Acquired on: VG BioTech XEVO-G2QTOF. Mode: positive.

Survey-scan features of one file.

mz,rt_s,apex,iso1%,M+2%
189.961,746,2.3e2,-,-
337.212,746,1.4e2,-,-
537.166,747,4.1e2,-,-
236.959,747,2.6e2,-,-
121.065,747,2.4e2,-,-
100.075,747,2.1e2,-,-
236.145,747,1.6e2,-,-
136.024,747,1.5e2,-,-
507.196,747,1.4e2,-,-
289.141,748,4.6e2,-,-
536.152,748,1.6e2,-,-
279.094,748,1.3e2,-,-
100.071,748,1.3e2,-,-
129.065,748,1.3e2,-,-
558.076,748,2.7e2,-,-
536.173,748,2.5e2,-,-
235.185,748,2.2e2,-,-
354.400,748,1.3e2,-,-
233.081,749,1.6e2,-,-
349.178,749,4.1e2,-,-
367.188,749,3.1e2,-,-
231.101,749,1.6e2,-,-
158.118,749,1.2e2,-,-
351.198,750,3.5e2,-,-
354.410,750,2.2e2,-,-
245.116,751,8.4e2,-,-
236.963,751,3.6e2,-,-
171.149,751,3.5e2,-,-
558.104,751,3.5e2,-,-
381.172,751,1.7e2,-,-
336.197,751,1.4e2,-,-
536.163,751,3.3e2,-,-
235.183,751,2.3e2,-,-
200.127,751,1.5e2,-,-
526.231,752,3.6e2,-,-
207.160,752,2.1e2,-,-
105.110,752,1.9e2,-,-
171.146,752,2.9e2,-,-
153.138,755,7.3e2,-,-
365.165,755,2.8e2,-,-
